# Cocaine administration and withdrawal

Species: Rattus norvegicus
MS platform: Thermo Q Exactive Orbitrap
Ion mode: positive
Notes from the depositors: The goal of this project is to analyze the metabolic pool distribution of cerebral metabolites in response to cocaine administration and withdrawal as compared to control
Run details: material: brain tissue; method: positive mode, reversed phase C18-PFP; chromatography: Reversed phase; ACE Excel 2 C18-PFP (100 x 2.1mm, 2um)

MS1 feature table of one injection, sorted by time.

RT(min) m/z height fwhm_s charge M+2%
2.23 525.3 3.8e4 5 - -
2.24 259.3 6.1e4 4 - -
2.24 525.8 5.8e4 3 - -
2.24 359.4 4.4e4 4 - -
2.25 456.5 5.7e4 2 - -
2.25 457.5 3.9e4 3 - -
2.25 161.2 3.2e4 20 - -
2.25 612.0 5.7e4 3 - -
2.26 647.1 3.2e4 2 - -
2.27 295.1 8.5e4 2 - -
2.27 741.6 4.3e4 3 - -
2.27 579.8 1.3e5 2 - -
2.27 434.9 6.1e4 3 1 -
2.27 441.9 4.8e4 3 - -
2.27 225.1 3.8e4 2 - -
2.28 368.4 1.0e5 2 - -
2.28 551.9 6.9e4 2 - -
2.28 162.1 5.8e4 19 - -
2.28 443.1 3.5e4 3 - -
2.28 337.2 3.0e4 3 - -
2.29 663.0 4.7e4 2 1 -
2.29 579.2 3.6e4 6 - -
2.29 442.6 1.0e5 2 - -
2.29 324.1 4.8e4 2 1 -
2.30 459.6 1.1e5 5 - -
2.30 368.0 8.6e4 3 - -
2.30 612.2 8.1e4 3 1 -
2.30 402.1 3.3e4 2 - -
2.31 459.5 1.4e5 3 - -
2.31 482.0 7.2e4 2 - -
2.31 466.9 3.6e4 4 - -
2.32 221.3 1.2e5 7 - -
2.32 249.2 6.9e4 8 - -
2.32 222.2 5.7e4 9 - -
2.32 292.4 3.8e4 2 - -
2.32 200.1 3.1e4 20 - -
2.33 373.0 6.3e4 2 1 -
2.33 105.1 3.7e4 20 - -
2.33 389.3 3.6e4 3 - -
2.33 206.1 6.6e4 2 - -
2.33 281.3 5.9e4 3 - -
2.33 300.2 5.7e4 3 - -
2.33 282.2 3.8e4 2 - -
2.33 372.1 3.6e4 4 - -
2.34 760.9 7.5e4 2 1 -
2.35 226.0 1.0e5 2 - -
2.35 194.1 8.6e4 3 - -
2.35 761.4 7.9e4 2 1 -
2.35 507.2 7.4e4 2 - -
2.35 460.2 5.4e4 1 1 24
2.35 476.3 4.9e4 3 - -
2.35 274.0 3.9e4 2 - -
2.35 273.3 3.1e4 3 - -
2.35 306.3 1.0e5 2 - -
2.35 176.1 4.2e4 3 - -
2.36 574.3 1.4e5 2 - -
2.36 445.0 4.6e4 2 1 28
2.36 137.2 4.4e4 4 - -
2.36 172.2 4.1e4 3 - -
2.36 578.0 3.1e4 2 1 -
2.37 295.2 7.8e4 2 1 -
2.37 593.0 7.4e4 2 - -
2.37 216.1 7.1e4 10 - -
2.37 431.0 5.2e4 2 - -
2.37 574.9 4.3e4 3 - -
2.38 397.9 1.4e5 2 1 -
2.38 596.1 7.9e4 2 - -
2.38 144.3 5.2e4 3 - -
2.38 213.9 3.3e4 2 - -
2.39 440.7 5.2e4 2 - -
2.39 813.5 5.5e4 2 - -
2.39 241.2 5.0e4 5 - -
2.39 610.1 4.1e4 3 - -
2.40 199.1 9.9e4 11 - -
2.40 976.1 6.4e4 2 - -
2.40 87.2 5.7e4 19 - -
2.40 292.3 4.9e4 2 - -
2.41 382.5 9.0e4 2 - -
2.41 704.0 4.5e4 3 - -
2.42 344.8 6.8e4 2 - -
2.42 814.2 5.2e4 4 - -
2.42 370.7 3.9e4 3 - -
2.42 436.4 4.5e4 2 - -
2.44 395.6 1.2e5 3 - -
2.44 526.8 1.2e5 4 1 14
2.44 413.1 8.5e4 2 1 -
2.44 206.1 6.7e4 2 - -
2.44 262.2 6.1e4 2 - -
2.44 626.0 5.8e4 2 1 -
2.44 623.1 3.5e4 4 - -
2.44 694.3 3.0e4 2 - -
2.44 375.2 5.7e4 2 - -
2.44 616.6 4.8e4 2 - -
2.44 224.1 4.7e4 5 - -
2.44 697.5 4.3e4 6 - -
2.44 705.0 4.3e4 4 - -
2.44 283.2 4.0e4 2 1 -
2.44 259.2 3.9e4 4 - -
2.44 529.3 3.7e4 2 - -
2.44 705.7 3.4e4 4 - -
2.45 693.7 3.2e4 2 - -
2.46 261.2 1.0e5 2 - -
2.46 518.6 9.2e4 2 1 12
2.46 501.1 4.7e4 2 - -
2.46 228.2 4.4e4 19 - -
2.46 117.2 4.3e4 33 - -
2.46 976.0 3.7e4 3 - -
2.46 477.2 9.6e4 2 1 -
2.46 813.4 8.8e4 2 - -
2.46 314.2 5.6e4 2 - -
2.46 643.6 4.2e4 3 1 -
2.46 652.4 4.0e4 2 - -
2.46 595.6 4.0e4 2 - -
2.47 794.9 1.1e5 2 1 9
2.47 482.6 8.6e4 2 - -
2.47 354.2 8.1e4 2 - -
2.47 643.1 7.9e4 3 - -
2.47 651.9 6.7e4 2 - -
2.47 489.4 4.2e4 4 - -
2.47 545.3 3.6e4 3 - -
2.48 359.4 1.4e5 3 - -
2.48 207.2 8.1e4 4 - -
2.48 360.4 7.1e4 2 - -
2.48 494.8 7.0e4 2 - -
2.48 218.1 5.2e4 3 - -
2.48 165.0 3.5e4 19 - -
2.48 650.3 3.3e4 2 - -
2.48 425.8 3.2e4 2 - -
2.48 350.3 3.1e4 3 - -
2.49 659.5 6.3e4 2 1 21
2.49 307.1 4.2e4 3 - -
2.50 576.7 4.2e4 4 - -
2.50 490.8 3.6e4 2 - -
2.50 458.2 3.5e4 2 - -
2.50 438.2 3.3e4 4 - -
2.50 666.4 5.9e4 3 - -
2.50 398.2 3.5e4 5 - -
2.50 457.4 3.4e4 2 - -
2.50 488.5 3.4e4 4 - -
2.50 477.5 3.3e4 2 - -
2.51 96.0 1.1e5 7 - -
2.51 523.1 4.3e4 4 - -
2.51 480.8 4.0e4 3 - -
2.51 715.5 3.2e4 3 - -
2.52 730.1 4.1e4 2 1 -
2.52 537.4 6.9e4 2 - -
2.52 486.3 4.6e4 4 - -
2.52 179.1 4.0e4 3 - -
2.52 806.2 3.1e4 3 - -
2.53 402.5 8.3e4 3 - -
2.53 300.1 7.0e4 3 - -
2.53 805.6 6.9e4 1 - -
2.53 538.0 6.8e4 2 1 -
2.53 552.7 5.0e4 3 1 -
2.53 295.3 4.3e4 4 1 -
2.53 983.6 4.2e4 4 - -
2.54 358.4 7.6e4 3 - -
2.54 192.2 5.3e4 2 - -
2.54 445.8 4.7e4 2 - -
2.54 357.2 3.7e4 2 - -
2.54 556.6 3.7e4 4 - -
2.54 446.5 3.6e4 2 - -
2.54 436.8 3.5e4 5 - -
2.54 442.5 3.2e4 5 - -
2.54 229.1 3.1e4 4 - -
2.54 357.9 1.3e5 3 - -
2.54 361.1 1.2e5 2 - -
2.54 414.1 1.1e5 2 - -
2.54 363.2 1.1e5 2 - -
2.54 365.3 9.9e4 3 - -
2.54 448.2 9.1e4 2 - -
2.54 356.5 7.8e4 2 - -
2.54 447.0 7.5e4 2 - -
2.54 433.1 6.8e4 2 1 -
2.54 440.0 6.4e4 2 - -
2.54 362.2 5.2e4 2 - -
2.54 381.1 5.1e4 2 - -
2.54 558.6 4.9e4 2 - -
2.54 284.3 3.5e4 2 - -
2.54 272.2 3.5e4 2 - -
2.54 660.3 3.3e4 2 - -
2.54 439.1 3.1e4 2 - -
2.54 896.3 3.0e4 2 - -
2.55 167.2 1.1e5 11 - -
2.55 572.8 8.9e4 1 - -
2.55 643.9 7.9e4 3 - -
2.55 376.0 7.8e4 2 - -
2.55 599.4 6.7e4 4 - -
2.55 586.0 6.1e4 1 - -
2.55 584.9 5.9e4 2 - -
2.55 571.6 5.8e4 2 - -
2.55 582.8 5.5e4 2 - -
2.55 389.3 4.8e4 3 - -
2.55 560.3 4.7e4 5 - -
2.55 579.0 4.6e4 3 1 -
2.55 728.6 4.5e4 4 - -
2.55 590.4 4.3e4 2 - -
2.55 586.9 4.1e4 2 - -
2.55 366.8 4.0e4 4 - -
2.55 91.2 3.6e4 39 - -
2.55 463.8 3.5e4 2 - -
2.55 565.0 3.1e4 6 - -
2.55 652.1 3.1e4 2 - -
2.56 390.2 1.2e5 2 - -
2.56 577.0 1.0e5 2 - -
2.56 578.0 7.1e4 2 - -
2.56 584.0 5.7e4 2 - -
2.56 444.9 5.7e4 3 - -
2.56 560.9 5.4e4 3 - -
2.56 587.9 4.8e4 2 - -
2.56 656.6 4.3e4 4 - -
2.56 405.1 4.1e4 4 - -
2.56 637.2 3.9e4 2 1 -
2.56 406.1 3.9e4 3 - -
2.56 726.4 3.5e4 4 - -
2.56 753.2 3.2e4 2 - -
2.56 274.1 3.2e4 4 - -
2.56 407.2 3.1e4 3 - -
2.56 591.0 1.4e5 2 1 -
2.56 385.2 1.2e5 3 - -
2.56 110.2 1.2e5 2 - -
2.56 373.7 1.1e5 2 - -
2.56 601.7 6.2e4 3 - -
2.56 386.2 5.8e4 3 - -
2.56 626.5 5.1e4 3 - -
2.56 373.0 5.0e4 4 - -
2.56 647.4 5.0e4 4 - -
2.56 302.2 4.6e4 4 - -
2.56 595.4 4.6e4 3 - -
2.56 592.9 4.3e4 3 - -
2.56 718.4 4.3e4 3 1 -
2.56 601.0 4.1e4 4 - -
2.56 384.3 3.7e4 3 - -
2.56 245.0 3.6e4 3 - -
2.56 716.4 3.5e4 5 - -
2.56 635.1 3.3e4 4 - -
2.56 667.0 3.2e4 4 - -
2.57 535.8 1.3e5 4 - -
2.57 607.1 9.8e4 2 1 -
2.57 591.3 8.4e4 4 1 -
2.57 444.1 5.5e4 5 - -
2.57 804.0 5.3e4 3 - -
2.57 393.3 4.7e4 3 - -
2.57 456.4 3.9e4 2 - -
2.57 413.0 3.9e4 3 - -
2.57 566.2 3.8e4 6 - -
2.57 220.1 3.4e4 29 - -
2.57 679.9 3.4e4 4 - -
2.57 483.2 3.3e4 4 - -
2.57 675.9 3.2e4 2 - -
2.58 667.6 1.0e5 1 - -
2.58 512.6 8.4e4 2 1 -
2.58 394.3 7.2e4 2 - -
2.58 803.3 5.6e4 3 - -
2.58 767.8 5.6e4 2 1 -
2.58 617.0 5.3e4 2 - -
2.58 844.0 5.2e4 3 - -
2.58 524.4 4.5e4 4 - -
2.58 573.3 3.5e4 2 - -
2.58 624.1 3.4e4 3 - -
2.58 840.7 3.1e4 4 - -
2.59 341.4 5.5e4 2 - -
2.59 217.2 1.0e5 2 - -
2.59 584.2 5.0e4 2 - -
2.59 670.2 4.3e4 3 - -
2.59 498.9 3.8e4 2 - -
2.59 563.6 3.5e4 3 - -
2.59 291.2 3.4e4 2 - -
2.59 318.2 3.0e4 3 - -
2.60 399.0 9.4e4 2 - -
2.60 707.8 6.8e4 3 - -
2.60 162.1 5.5e4 8 - -
2.60 447.2 5.3e4 2 - -
2.60 361.3 4.8e4 2 - -
2.60 305.2 3.9e4 2 - -
2.60 557.6 3.3e4 3 - -
2.60 531.6 1.3e5 3 1 -
2.60 433.0 8.9e4 2 - -
2.60 501.1 4.1e4 5 - -
2.60 242.2 3.9e4 3 - -
2.60 453.4 3.5e4 7 - -
2.60 802.6 3.5e4 4 - -
2.60 498.5 3.3e4 7 - -
2.60 161.1 3.2e4 8 - -
2.60 193.4 3.1e4 5 - -
2.61 720.5 8.0e4 3 1 -
2.61 95.6 5.2e4 6 - -
2.61 158.3 5.1e4 2 - -
2.62 647.8 7.8e4 2 1 -
2.63 414.0 8.7e4 2 - -
2.63 717.9 5.9e4 3 - -
2.63 570.0 4.7e4 2 1 -
2.63 414.9 4.6e4 3 - -
2.63 955.9 4.3e4 3 - -
2.63 501.8 3.2e4 5 - -
2.63 816.8 3.2e4 2 - -
2.63 526.1 3.1e4 2 1 -
2.63 717.3 1.0e5 2 - -
2.63 755.3 7.2e4 2 1 -
2.63 453.8 6.9e4 3 - -
2.63 312.3 4.1e4 2 - -
2.63 582.8 4.0e4 2 - -
2.63 424.3 3.1e4 4 - -
2.64 711.9 7.4e4 4 1 -
2.64 311.3 6.9e4 2 - -
2.64 327.4 4.7e4 2 - -
2.64 872.3 4.5e4 4 1 -
2.64 603.7 4.0e4 2 - -
2.64 349.3 3.4e4 2 - -
2.64 720.2 1.1e5 3 1 -
2.64 899.9 8.6e4 2 1 -
2.64 333.1 6.5e4 1 - -
2.64 514.7 5.1e4 3 1 -
2.64 775.3 5.0e4 2 1 -
2.64 510.1 3.1e4 4 - -
2.64 911.3 3.1e4 5 - -
2.65 725.1 1.3e5 2 - -
2.65 623.0 1.3e5 3 - -
2.65 580.3 9.5e4 2 1 -
2.65 524.0 8.0e4 6 - -
2.65 209.2 7.6e4 4 - -
2.65 295.2 6.7e4 2 1 24
2.65 587.5 6.0e4 2 - -
2.65 467.5 4.5e4 3 - -
2.65 966.4 4.2e4 2 - -
2.65 191.2 3.9e4 2 - -
2.65 692.2 3.9e4 4 - -
2.65 224.1 3.6e4 5 - -
2.65 666.2 3.4e4 2 - -
2.66 195.9 1.2e5 8 - -
2.66 526.5 8.5e4 2 - -
2.66 681.3 3.4e4 2 - -
2.66 531.1 3.1e4 2 - -
2.66 784.7 8.9e4 2 1 -
2.66 375.1 4.7e4 2 - -
2.66 582.0 3.2e4 7 - -
2.67 834.7 8.2e4 3 - -
2.67 757.3 5.7e4 2 1 -
2.67 765.4 5.1e4 2 - -
2.68 650.9 6.9e4 4 1 -
2.68 403.2 5.2e4 2 - -
2.68 756.8 3.3e4 2 - -
2.68 522.7 3.1e4 3 - -
2.69 488.6 1.3e5 2 - -
2.69 451.3 5.4e4 2 - -
2.69 751.8 1.2e5 1 - -
2.69 699.0 6.2e4 3 - -
2.70 449.6 7.2e4 2 1 -
2.70 704.7 4.3e4 5 - -
2.70 588.0 3.5e4 5 - -
2.70 579.9 3.1e4 1 - -
2.70 723.6 9.7e4 2 - -
2.70 722.3 9.1e4 2 - -
2.70 836.5 8.4e4 2 - -
2.70 345.8 7.9e4 2 - -
2.70 231.2 7.5e4 3 - -
2.70 674.1 6.9e4 4 1 -
2.70 313.0 6.5e4 2 1 -
2.70 232.1 4.5e4 2 - -
2.70 898.4 4.2e4 3 1 -
2.70 343.2 4.2e4 4 - -
2.70 616.9 4.1e4 3 - -
2.70 384.2 4.0e4 1 - -
2.70 511.7 3.5e4 2 - -
2.70 618.2 3.2e4 1 - -
2.70 461.0 3.0e4 3 - -
2.71 367.9 1.2e5 2 1 -
2.71 156.2 6.1e4 2 - -
2.71 330.7 4.3e4 1 - -
2.71 349.1 4.2e4 3 - -
2.71 855.8 4.1e4 3 - -
2.71 367.1 4.1e4 3 - -
2.71 644.0 3.8e4 3 - -
2.71 386.2 3.5e4 2 - -
2.71 953.4 3.0e4 4 - -
2.72 698.8 1.3e5 2 - -
2.72 347.8 1.1e5 2 - -
2.72 350.9 9.0e4 3 - -
2.72 799.8 7.2e4 2 - -
2.72 863.8 6.5e4 3 - -
2.72 801.9 5.9e4 3 - -
2.72 994.5 5.6e4 2 - -
2.72 638.1 5.4e4 2 - -
2.72 260.0 4.2e4 4 - -
2.72 661.1 3.8e4 5 - -
2.72 352.9 3.2e4 2 - -
2.72 805.7 3.2e4 2 - -
2.72 387.3 3.1e4 2 - -
2.72 931.3 1.3e5 3 1 15
2.72 243.1 7.2e4 4 1 -
2.72 876.2 6.5e4 4 - -
2.72 770.4 4.1e4 2 - -
2.72 158.3 3.4e4 3 - -
2.72 966.8 3.2e4 2 - -
2.73 931.7 1.3e5 4 - -
2.73 466.4 5.1e4 2 - -
2.73 753.6 3.7e4 6 1 -
2.74 577.3 9.1e4 3 - -
2.74 560.0 8.9e4 5 - -
2.74 543.4 5.5e4 4 - -
